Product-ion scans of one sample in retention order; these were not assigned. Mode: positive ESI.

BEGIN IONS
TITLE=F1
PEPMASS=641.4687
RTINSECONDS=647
175.1349 5
285.1142 3
337.2065 7
339.2184 12
340.2184 4
343.2205 100
344.2206 15
345.1227 3
345.2356 5
349.2733 5
355.2180 4
356.2171 6
357.2319 6
358.2311 4
361.2296 4
375.2362 4
638.4801 4
639.4810 4
END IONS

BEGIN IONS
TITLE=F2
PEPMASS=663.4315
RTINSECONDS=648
315.1642 13
317.1741 18
319.2216 13
321.2417 29
337.2026 15
338.2077 14
355.2143 29
361.2324 23
365.1332 18
365.2412 13
367.1852 13
384.2572 13
419.2903 14
622.0297 16
634.4174 18
660.4219 14
661.4136 14
663.4266 100
END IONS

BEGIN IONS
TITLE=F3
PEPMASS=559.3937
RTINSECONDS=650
131.0840 18
141.1261 22
167.1300 16
194.0845 17
195.1449 20
197.1925 24
207.0963 20
261.1457 19
263.1637 22
293.1748 22
317.1750 37
320.1883 17
321.2307 26
335.1917 21
337.2094 28
357.2296 19
557.3776 45
559.4016 100
END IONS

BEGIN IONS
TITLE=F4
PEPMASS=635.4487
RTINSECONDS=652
321.2351 24
322.2407 11
335.1544 14
336.1659 9
337.1669 54
337.2043 78
338.2097 28
339.2175 11
353.2266 17
355.2150 100
356.2164 28
357.2219 9
371.1897 16
373.2252 47
615.4401 10
632.4538 21
633.4573 37
635.4435 32
END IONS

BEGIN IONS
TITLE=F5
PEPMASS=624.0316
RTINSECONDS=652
321.2387 8
322.2402 3
323.2502 2
343.2205 3
393.9706 2
415.9727 2
455.9871 2
477.9876 5
540.0048 11
558.0131 4
622.0286 100
624.0297 3
END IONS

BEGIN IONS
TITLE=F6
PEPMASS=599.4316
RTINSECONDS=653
180.1004 4
265.2510 3
281.2440 7
282.2495 2
283.2635 3
299.2570 10
300.2627 2
319.1933 85
320.1959 18
321.2208 3
337.2033 100
338.2063 19
339.2031 5
355.2141 8
356.2164 2
597.3602 2
END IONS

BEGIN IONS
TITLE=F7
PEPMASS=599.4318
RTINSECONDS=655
180.1021 3
181.1612 2
245.2262 2
253.2516 2
265.2512 3
281.2463 5
283.2599 3
299.2584 12
300.2622 3
317.1792 3
319.1935 94
320.1967 18
321.2195 2
322.2342 3
337.2028 100
338.2067 21
339.2107 5
355.2117 8
END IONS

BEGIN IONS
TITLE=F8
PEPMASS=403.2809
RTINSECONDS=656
124.9927 4
133.0981 3
144.1423 4
151.0752 9
153.1149 4
173.0947 4
191.1080 5
191.1730 4
203.1821 4
311.1235 4
319.1933 33
323.2270 3
337.2011 43
338.2157 9
343.2474 4
355.2118 5
401.2709 4
403.2801 100
END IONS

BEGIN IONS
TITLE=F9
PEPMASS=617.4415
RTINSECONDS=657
297.2758 4
321.2384 100
322.2423 12
335.1651 7
336.1694 2
337.1661 6
337.2029 15
339.2190 10
355.2145 24
356.2171 6
357.2298 9
373.2226 7
375.2370 3
477.9885 2
540.0034 7
558.0128 2
614.4437 2
615.4457 3
END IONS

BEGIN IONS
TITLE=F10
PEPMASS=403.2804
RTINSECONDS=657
118.9596 4
123.0865 4
135.0507 4
151.0734 11
181.0843 4
191.1135 6
191.9662 4
237.0023 4
319.1931 44
337.2030 61
338.2034 7
357.2423 7
359.2500 5
373.9580 4
377.9635 4
401.2079 4
401.2657 4
403.2799 100
END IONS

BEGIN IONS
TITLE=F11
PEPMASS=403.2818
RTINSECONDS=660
95.0932 2
125.0232 3
149.0313 2
151.0751 4
169.0858 2
301.2428 2
319.1933 10
321.2049 2
321.2818 2
337.2011 14
338.2059 4
339.2072 2
349.2192 2
355.2079 4
371.2519 5
372.2556 2
401.2596 3
403.2795 100
END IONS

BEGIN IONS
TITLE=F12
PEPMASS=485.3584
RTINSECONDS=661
121.0971 1
131.0011 2
144.0778 1
167.1324 1
190.1753 1
201.1678 1
241.1070 1
269.1889 1
305.2400 1
309.6683 1
321.2723 2
355.1720 1
357.2723 1
363.2255 1
465.3389 1
482.3610 1
483.3749 7
485.3575 100
END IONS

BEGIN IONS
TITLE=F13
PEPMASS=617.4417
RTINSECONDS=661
265.2532 6
321.2381 100
322.2402 15
335.1637 20
336.1662 6
337.1633 7
337.2028 31
339.2167 16
355.2129 49
356.2155 8
357.2281 19
373.2224 16
393.9596 5
455.9772 6
475.9994 5
477.9891 7
540.0057 14
615.4435 6
END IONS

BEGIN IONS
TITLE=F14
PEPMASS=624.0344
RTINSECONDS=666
289.9448 2
321.2388 4
393.9695 2
413.9759 2
455.9838 2
475.9914 3
477.9884 5
540.0043 14
558.0186 4
622.0284 100
624.0318 3
END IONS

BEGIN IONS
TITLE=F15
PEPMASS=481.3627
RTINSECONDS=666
92.0612 9
111.1164 9
149.1333 11
177.0551 9
182.0783 11
197.1009 10
272.0801 9
337.1676 9
338.1623 9
355.1657 10
361.0292 9
364.1329 11
371.2040 9
398.3035 9
419.2332 9
453.3741 9
479.3486 16
481.3639 100
END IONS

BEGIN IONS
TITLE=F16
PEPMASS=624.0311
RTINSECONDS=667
321.2386 3
331.9515 2
393.9698 4
415.9714 3
455.9866 3
475.9915 3
477.9879 6
540.0056 10
558.0155 5
622.0288 100
624.0311 3
END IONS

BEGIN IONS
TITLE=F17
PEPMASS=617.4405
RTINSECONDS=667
321.2382 100
322.2443 17
335.1639 10
337.1709 6
337.2050 38
339.2188 26
355.2143 30
356.2160 12
357.2265 18
373.2267 11
374.2276 7
375.2414 6
415.9677 8
475.9913 8
477.9888 6
540.0032 20
614.4457 10
615.4581 12
END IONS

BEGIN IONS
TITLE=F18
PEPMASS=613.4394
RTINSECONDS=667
117.0874 11
241.1876 12
307.1813 11
315.1667 11
319.1927 10
319.2182 14
321.2209 10
332.1393 16
334.1641 27
335.1656 26
337.2028 34
350.1328 11
355.2115 45
357.2840 11
373.2293 15
389.2514 10
611.4271 33
613.4395 100
END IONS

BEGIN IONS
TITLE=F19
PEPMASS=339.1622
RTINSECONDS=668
130.9990 45
140.9916 32
152.9943 25
153.0208 23
164.9979 36
170.9964 19
171.0324 20
174.9904 19
184.9829 27
185.0101 32
189.0077 21
191.0049 19
195.0589 19
197.0044 20
199.0019 19
237.0393 19
319.1930 100
337.2060 87
END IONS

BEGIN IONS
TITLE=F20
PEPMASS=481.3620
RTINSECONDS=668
109.0388 8
133.0944 9
147.1229 7
149.1139 8
149.1357 9
165.0889 20
170.9960 8
184.9480 13
186.0105 8
209.1378 7
231.0959 9
319.1879 12
367.1278 7
368.1696 8
372.3245 8
451.3541 10
479.3537 8
481.3599 100
END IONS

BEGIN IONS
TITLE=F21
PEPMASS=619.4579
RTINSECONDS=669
321.2377 61
322.2419 18
331.9517 11
337.2031 20
339.2159 10
351.9595 10
355.2135 16
357.2288 9
373.2220 9
393.9717 29
413.9775 16
415.9709 14
455.9870 24
475.9892 21
477.9886 42
540.0041 100
541.0104 13
558.0164 44
END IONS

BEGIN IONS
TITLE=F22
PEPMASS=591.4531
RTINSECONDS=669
126.1010 13
180.1004 20
277.2173 26
278.2203 21
279.2378 12
293.2087 16
294.2081 19
321.2359 13
337.2030 15
355.2276 12
363.1575 14
367.2502 14
470.2652 21
533.2556 13
573.4307 16
589.3746 13
589.4355 17
591.4587 100
END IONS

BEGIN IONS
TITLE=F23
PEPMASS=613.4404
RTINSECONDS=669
180.1029 19
274.0599 16
277.0793 11
284.1135 11
317.2004 12
318.2169 18
319.1938 32
321.2401 18
333.1543 12
334.1602 21
335.1660 60
337.2062 44
345.2034 12
355.2155 37
373.2144 18
593.4175 20
611.4286 45
613.4379 100
END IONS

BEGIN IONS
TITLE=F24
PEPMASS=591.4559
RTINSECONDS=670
105.0709 24
115.0784 21
119.0847 20
145.1033 22
180.1023 36
199.0200 21
277.2130 29
293.2019 31
305.2422 23
313.2049 33
319.1967 31
321.2382 22
325.6971 22
367.2486 24
387.3279 29
470.2671 23
589.3958 23
591.4567 100
END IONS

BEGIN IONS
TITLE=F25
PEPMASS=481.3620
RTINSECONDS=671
131.0747 10
139.1073 11
151.0766 10
162.9955 10
173.0109 11
215.0619 15
217.1508 10
229.0914 10
243.8374 10
263.0724 12
271.2141 11
277.1722 10
319.1041 10
321.2582 19
337.2050 12
442.0283 10
479.3424 19
481.3635 100
END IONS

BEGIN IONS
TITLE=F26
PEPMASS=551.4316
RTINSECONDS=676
257.1546 15
257.2515 18
279.2254 15
279.2533 13
295.1932 49
301.2130 20
309.1694 15
313.2022 59
314.2076 21
318.2370 14
331.2157 100
332.2167 20
357.2784 14
391.1882 15
449.2592 23
485.3507 26
549.2410 18
549.3414 15
END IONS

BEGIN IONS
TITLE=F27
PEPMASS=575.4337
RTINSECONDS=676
95.0835 10
137.1299 9
139.1108 11
277.2104 14
280.2253 8
294.1704 8
295.2035 9
317.1829 15
319.1928 100
320.1976 22
331.2099 9
335.1868 14
337.2021 63
338.2018 15
341.1954 9
355.2184 15
394.7166 8
573.4027 9
END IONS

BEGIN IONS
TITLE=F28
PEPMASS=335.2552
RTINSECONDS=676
131.0016 7
149.1308 6
151.0089 9
156.9783 10
166.9988 12
174.9905 9
185.0078 8
187.0378 6
194.0302 6
194.1564 6
212.1155 6
272.8782 10
295.1928 43
313.1999 34
314.2040 10
319.1922 10
331.2124 40
335.2532 100
END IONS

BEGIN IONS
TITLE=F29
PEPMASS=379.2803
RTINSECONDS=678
102.9681 12
169.9877 12
185.0048 25
195.0671 15
204.1143 13
225.0414 12
265.1554 13
295.1936 81
296.2018 25
313.2027 100
329.1965 12
331.2135 65
332.2158 19
335.2020 16
337.1929 14
343.2190 15
355.2185 19
379.2804 39
END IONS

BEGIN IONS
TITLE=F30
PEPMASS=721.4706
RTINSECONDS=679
147.0603 7
174.0675 7
186.1217 7
295.2149 7
321.2520 7
343.2155 14
345.2313 7
349.2604 9
351.1971 7
376.2247 7
408.2226 7
421.2845 9
426.2943 9
594.6217 7
718.4518 8
719.5172 7
719.5705 8
721.4721 100
END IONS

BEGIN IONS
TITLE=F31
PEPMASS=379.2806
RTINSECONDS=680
133.0990 17
153.0177 22
174.9877 19
184.9851 19
225.0319 14
295.1906 62
296.1924 29
305.2458 36
311.1961 17
313.2047 100
314.2085 22
331.2133 74
332.2212 16
335.1570 22
337.2066 16
339.2199 15
355.2217 15
379.2802 92
END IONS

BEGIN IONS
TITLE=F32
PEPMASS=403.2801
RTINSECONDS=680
117.9617 9
135.0785 9
136.0541 5
137.0600 100
138.0628 22
151.0757 12
163.0739 16
165.0906 6
177.0901 33
189.0027 6
191.1058 14
192.1078 6
319.1900 14
320.1930 5
331.2152 7
337.2070 27
375.9507 6
403.2791 16
END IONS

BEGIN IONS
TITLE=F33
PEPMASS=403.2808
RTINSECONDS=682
107.1002 6
109.0627 8
116.9699 6
117.9626 7
121.0658 6
135.0808 6
137.0599 100
138.0634 32
151.0730 12
163.0755 15
177.0900 23
178.0955 13
191.1071 13
192.1081 6
319.1904 21
337.2057 6
401.2592 7
403.2775 21
END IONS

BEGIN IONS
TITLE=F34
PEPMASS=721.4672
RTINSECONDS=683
147.0577 11
159.1386 12
200.9987 14
321.2355 13
337.2087 19
343.2229 34
385.2688 16
389.2389 21
421.2896 25
426.2367 12
439.1481 11
439.2376 12
608.3613 14
694.9758 13
705.2707 12
718.4562 20
719.4226 28
721.4702 100
END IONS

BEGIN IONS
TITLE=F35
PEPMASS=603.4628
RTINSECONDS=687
147.0783 2
165.0892 3
221.1538 3
319.1931 4
321.2083 81
322.2111 15
323.1825 3
323.2108 4
325.2059 3
337.2022 15
338.2017 3
339.2185 100
340.2212 27
341.2224 4
357.2294 29
358.2309 5
END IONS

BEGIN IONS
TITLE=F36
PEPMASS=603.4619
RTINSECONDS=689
221.1522 2
321.2080 72
322.2107 16
323.2173 3
325.2026 4
339.2188 100
340.2211 24
341.2230 5
357.2286 19
358.2314 3
END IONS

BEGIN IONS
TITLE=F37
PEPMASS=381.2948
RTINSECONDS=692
152.9977 32
153.0195 39
156.9795 50
170.9943 69
172.9900 35
174.9905 39
181.0519 31
184.9847 38
185.0092 100
186.0141 31
187.0051 35
189.0055 67
191.0010 38
198.9995 71
199.0240 47
201.0185 43
223.0981 33
337.1631 34
END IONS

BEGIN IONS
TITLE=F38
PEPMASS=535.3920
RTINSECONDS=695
149.0950 13
247.2391 11
265.2538 14
275.1967 15
283.1865 100
284.1936 15
309.1997 10
311.2169 38
312.2212 26
321.2061 11
437.2600 15
447.2235 10
449.2282 11
507.2762 10
509.2885 47
510.2838 12
533.3744 29
535.3904 46
END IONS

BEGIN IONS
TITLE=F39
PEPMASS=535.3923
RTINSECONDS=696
209.0828 18
247.1641 37
275.1921 34
281.1695 24
283.1872 100
284.1847 21
311.2163 59
312.2187 19
321.2028 18
322.2227 20
437.2608 36
447.2274 18
449.2393 30
450.2503 23
508.2669 20
509.2934 39
533.3772 55
535.3917 59
END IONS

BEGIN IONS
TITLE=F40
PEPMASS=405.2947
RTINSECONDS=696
149.1355 5
151.0764 10
163.1402 5
180.0974 5
282.1307 5
319.1901 8
321.2083 65
322.2043 15
334.1736 5
337.2059 10
339.2204 100
340.2244 10
341.2467 6
343.2126 7
357.2339 15
359.2675 7
375.2480 6
405.2913 6
END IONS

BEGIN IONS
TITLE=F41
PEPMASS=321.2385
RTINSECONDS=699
91.0556 38
97.0653 38
97.9694 39
105.0708 64
107.0879 54
109.0864 41
121.1014 64
135.1151 62
139.1194 44
149.1318 100
163.1485 66
167.1452 37
174.1276 38
177.1662 43
180.0973 40
247.2381 56
251.1276 53
265.2569 56
END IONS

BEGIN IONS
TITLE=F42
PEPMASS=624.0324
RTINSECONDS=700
393.9687 3
413.9768 2
475.9913 3
477.9879 4
540.0042 12
541.0074 2
558.0142 4
622.0276 100
624.0309 3
END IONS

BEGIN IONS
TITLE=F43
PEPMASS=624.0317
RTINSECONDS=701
393.9697 3
413.9731 2
455.9876 3
475.9896 3
477.9880 5
540.0040 13
541.0070 2
558.0154 4
622.0286 100
624.0319 3
END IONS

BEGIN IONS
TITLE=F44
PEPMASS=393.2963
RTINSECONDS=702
98.9687 9
109.1031 9
110.0991 9
127.9987 9
186.9996 12
201.0437 9
238.0820 10
287.1101 9
302.7209 10
305.2481 9
309.1502 9
309.2563 9
323.2533 21
337.2697 10
340.2403 11
341.2469 11
365.2386 14
393.2935 100
END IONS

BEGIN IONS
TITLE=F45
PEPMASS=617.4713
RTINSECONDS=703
185.0056 16
315.1661 26
319.2222 65
320.2252 22
321.2390 97
322.2405 32
337.2077 16
355.2121 26
393.9656 22
415.9683 19
455.9883 25
475.9925 29
477.9912 17
539.9990 36
558.0114 22
614.4469 26
615.4575 70
617.4669 100
END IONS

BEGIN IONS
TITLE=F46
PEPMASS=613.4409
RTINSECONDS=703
157.1166 7
190.1040 8
195.0948 11
305.1648 11
317.2049 9
319.2173 17
321.2404 8
327.2246 15
328.2354 14
331.1660 7
331.1905 7
333.1813 11
337.2318 8
359.2123 11
477.2857 9
584.4256 7
611.4202 33
613.4424 100
END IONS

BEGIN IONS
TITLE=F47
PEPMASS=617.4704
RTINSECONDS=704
319.2187 44
321.2366 75
322.2454 22
331.9543 23
337.2088 23
339.2195 36
355.2103 24
357.2299 38
373.2247 22
413.9717 23
415.9743 18
477.9906 28
540.0047 50
558.0153 26
614.4518 33
615.4494 81
615.7366 18
617.4705 100
END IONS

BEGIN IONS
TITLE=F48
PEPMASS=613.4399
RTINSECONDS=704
190.1123 10
283.1179 10
317.2054 16
318.2173 12
319.2214 25
321.2420 11
327.2228 11
333.2040 19
335.2147 14
339.2084 15
393.2039 10
454.2668 13
457.2494 10
575.3796 10
606.3845 10
611.2796 10
611.4288 29
613.4436 100
END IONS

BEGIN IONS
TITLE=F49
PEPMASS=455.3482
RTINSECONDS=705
109.1043 40
133.0998 40
172.0489 62
173.1350 40
185.1346 48
189.1662 49
203.1799 55
235.1726 53
258.1984 46
282.2279 41
305.2751 100
321.2100 60
323.2404 52
327.2261 58
337.1382 42
340.2147 61
362.7137 51
415.2862 70
END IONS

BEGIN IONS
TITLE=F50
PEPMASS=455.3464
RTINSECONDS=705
95.0887 13
107.0843 16
147.1152 13
172.0484 23
199.1481 13
203.1779 22
218.1931 13
282.2011 15
305.2401 13
305.2823 28
306.2249 16
306.2859 17
312.2513 13
321.2072 27
339.2236 25
373.1657 13
439.3595 13
455.3433 100
END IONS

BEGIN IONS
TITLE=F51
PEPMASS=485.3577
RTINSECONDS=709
118.0844 11
143.0906 11
184.9771 12
195.0170 11
251.1254 12
258.1216 11
286.0960 15
311.1937 12
321.2108 14
339.2225 17
340.2262 12
345.0445 11
385.1242 18
453.3145 11
463.0426 11
482.3370 11
483.3419 32
485.3532 100
END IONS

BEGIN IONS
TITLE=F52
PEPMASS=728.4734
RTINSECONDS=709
189.0956 10
247.2459 9
307.2148 11
319.1502 10
321.2139 11
339.2128 26
410.1548 10
429.0945 10
449.2439 15
451.2475 11
567.3285 11
627.9201 10
699.9670 13
703.7228 10
708.8058 12
713.4386 10
725.7870 9
728.4790 100
END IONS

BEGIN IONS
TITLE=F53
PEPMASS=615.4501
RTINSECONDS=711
103.0401 11
159.1111 8
180.1020 13
259.1971 9
269.1627 52
270.1568 9
315.1659 14
321.2337 13
334.1683 9
336.1741 14
355.2166 12
372.2472 8
451.2898 9
492.3456 8
506.3205 13
595.3982 12
613.4410 100
615.4552 81
END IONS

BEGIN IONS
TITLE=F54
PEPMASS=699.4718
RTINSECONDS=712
137.0634 8
195.1060 9
247.0676 11
291.2119 8
321.2372 8
339.2225 11
370.3570 8
404.2715 11
406.3028 8
409.2261 9
415.2849 10
416.2786 9
433.2188 8
447.2856 15
476.2617 8
505.3464 13
697.4608 15
699.4722 100
END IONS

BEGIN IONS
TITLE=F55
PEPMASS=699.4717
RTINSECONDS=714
157.1072 6
175.1367 8
261.1466 7
321.2066 7
343.2126 7
345.2375 7
359.2012 7
403.2782 6
414.2608 9
418.2353 7
447.2919 7
463.2740 10
599.7380 6
673.3526 8
696.9724 6
697.4431 8
697.4835 8
699.4713 100
END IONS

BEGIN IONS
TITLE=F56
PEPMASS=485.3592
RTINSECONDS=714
102.0574 17
107.0901 16
135.1166 16
156.1005 19
168.1426 16
175.1062 16
185.0454 17
260.1432 18
264.9480 17
311.9772 17
321.2068 32
339.2144 46
360.1902 19
439.1350 17
463.2783 16
482.3508 22
483.3733 46
485.3563 100
END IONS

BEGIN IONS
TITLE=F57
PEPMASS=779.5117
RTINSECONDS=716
147.0867 12
197.1182 16
217.1919 16
389.2557 12
433.2270 12
447.2960 16
463.2801 12
479.3617 15
486.3254 15
513.3214 14
540.9490 12
674.3909 12
689.3995 13
750.4983 16
750.9982 12
776.4854 22
777.5109 28
779.5063 100
END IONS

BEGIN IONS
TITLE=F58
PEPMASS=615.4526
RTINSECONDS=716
146.0566 18
180.0977 18
269.1610 74
270.1642 22
315.1617 15
317.2026 15
321.2345 16
322.2097 15
337.2175 25
339.2221 17
355.2079 14
371.2484 30
451.3000 14
493.3271 14
612.4017 15
613.4361 76
613.7262 14
615.4561 100
END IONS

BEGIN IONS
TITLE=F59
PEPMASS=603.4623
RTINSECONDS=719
191.1814 7
319.1938 37
320.1886 7
321.2097 76
322.2160 7
337.2025 43
338.2095 11
338.2174 11
339.2187 100
340.2191 20
357.2294 30
358.2393 10
390.2658 10
513.2950 7
576.6964 7
601.0493 11
601.3840 17
601.7106 11
END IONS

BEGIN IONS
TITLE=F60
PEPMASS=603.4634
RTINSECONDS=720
319.1913 35
320.1974 7
321.2075 72
322.2125 11
331.2481 6
337.2047 41
338.2106 13
339.2199 100
340.2219 22
341.2229 8
357.2266 18
358.2307 9
414.9086 7
439.7717 8
449.3032 7
483.2798 11
491.3250 7
600.6985 9
END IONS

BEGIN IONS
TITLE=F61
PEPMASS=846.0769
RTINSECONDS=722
103.0388 41
140.1138 42
180.1002 67
272.1523 50
277.2219 61
349.2732 50
353.2402 44
482.3354 57
567.2244 43
586.2170 44
657.9077 49
693.5810 43
725.6908 44
811.5359 100
812.5353 45
842.5418 67
843.5771 57
844.5007 48
END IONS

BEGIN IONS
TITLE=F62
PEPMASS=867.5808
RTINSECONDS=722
93.0799 10
142.9407 10
152.0517 11
158.0786 10
185.0833 10
269.1989 10
279.2320 11
502.1199 10
567.1818 12
592.6481 10
644.7076 10
660.2889 10
702.8205 10
789.4652 11
836.5137 11
864.5666 10
865.6271 17
867.5886 100
END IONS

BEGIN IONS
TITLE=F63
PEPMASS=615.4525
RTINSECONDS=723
133.0864 16
191.1207 10
245.1568 10
269.1601 26
275.1514 12
315.1640 20
319.2261 11
321.2393 15
337.1953 18
337.2329 11
339.2121 11
339.2367 15
355.2165 12
371.2509 12
424.2766 15
598.4437 10
613.4445 100
615.4554 73
END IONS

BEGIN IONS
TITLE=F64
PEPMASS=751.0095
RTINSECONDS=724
117.0950 15
131.0815 12
146.1733 13
166.0947 15
191.1868 13
322.2325 12
358.2826 14
359.0390 13
367.2001 12
390.2600 13
455.3061 13
467.3375 16
471.2395 12
475.1374 11
571.1891 12
633.4881 14
748.4996 13
750.9996 100
END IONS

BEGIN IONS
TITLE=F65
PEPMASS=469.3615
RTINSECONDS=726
150.9787 23
159.0133 24
173.9939 23
181.0737 24
185.0132 25
186.0658 82
188.0189 23
208.0656 23
221.0837 25
223.0767 23
253.0755 25
305.2794 31
319.1823 24
339.2134 34
341.2386 24
398.2279 23
431.8115 23
469.3615 100
END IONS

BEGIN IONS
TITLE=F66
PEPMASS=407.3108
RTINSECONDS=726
120.0824 11
123.1152 15
157.0144 10
167.1068 10
321.2118 32
322.2133 13
323.2254 30
324.1938 13
325.2067 11
325.2545 10
337.2091 11
339.2220 67
340.2178 15
341.2323 53
357.2287 24
359.2485 21
360.2473 13
407.3131 100
END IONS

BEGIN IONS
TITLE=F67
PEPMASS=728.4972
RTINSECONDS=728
117.0910 8
145.0972 7
175.1297 12
233.1737 15
247.1269 9
309.2567 8
327.2223 7
337.2452 8
379.1639 6
429.2823 12
430.2990 7
432.2580 6
441.7518 9
445.1927 8
447.2484 6
633.4210 7
640.2781 7
728.4915 100
END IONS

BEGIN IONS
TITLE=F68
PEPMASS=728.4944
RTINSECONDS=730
112.0792 4
149.1356 4
158.0860 4
175.1360 8
177.1116 4
195.1142 4
338.2515 6
352.2793 4
389.2621 4
439.2456 4
447.2276 5
490.3139 4
494.3899 4
549.0057 4
551.1108 4
621.4005 5
726.4717 5
728.4923 100
END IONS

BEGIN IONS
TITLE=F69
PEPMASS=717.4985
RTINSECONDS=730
117.0913 33
157.1235 24
175.1340 23
199.0058 26
313.1973 25
371.2364 32
389.2463 100
447.2934 99
488.3241 25
505.3295 35
561.3528 25
563.3690 39
564.3690 27
621.4274 53
622.4101 26
679.4526 33
680.4505 35
715.5040 32
END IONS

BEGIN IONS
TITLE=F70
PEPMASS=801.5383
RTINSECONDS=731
116.0840 5
139.1167 5
158.1236 5
175.1334 11
184.0693 10
210.1145 5
303.1713 5
309.1678 5
352.9858 5
462.2849 6
468.3533 7
477.2741 7
518.3116 5
600.9130 5
664.4426 7
665.4246 6
798.5308 9
801.5439 100
END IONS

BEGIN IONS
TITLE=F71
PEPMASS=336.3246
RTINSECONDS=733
107.0879 11
123.0888 11
126.9674 11
149.0118 11
157.0155 16
158.9781 11
165.0192 15
174.8508 10
174.9897 17
176.9969 12
179.1800 11
187.9944 11
200.1053 12
212.2345 15
229.0372 11
263.2333 23
321.2123 28
336.3233 100
END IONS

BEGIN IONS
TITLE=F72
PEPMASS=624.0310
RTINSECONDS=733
331.9539 2
393.9704 3
413.9757 2
475.9921 3
477.9870 5
540.0059 14
541.0059 3
558.0158 5
622.0286 100
624.0327 3
END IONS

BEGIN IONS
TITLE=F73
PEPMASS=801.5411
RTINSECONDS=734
101.0626 5
117.0901 7
177.1187 5
311.1762 6
329.1108 6
350.2206 5
351.3015 5
357.2831 5
447.2862 5
517.2339 5
584.2239 5
586.9931 6
593.3983 8
732.3916 5
765.5867 5
776.1921 5
800.0297 8
801.5404 100
END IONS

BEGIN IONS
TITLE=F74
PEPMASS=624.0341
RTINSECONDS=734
351.9603 2
393.9700 3
415.9724 2
455.9887 3
475.9920 2
477.9883 7
540.0050 12
558.0126 3
622.0288 100
624.0327 3
END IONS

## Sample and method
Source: Homo sapiens
Instrument: maXis
Method: aqueous extract, maXis
Material: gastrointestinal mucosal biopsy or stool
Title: Human dataset
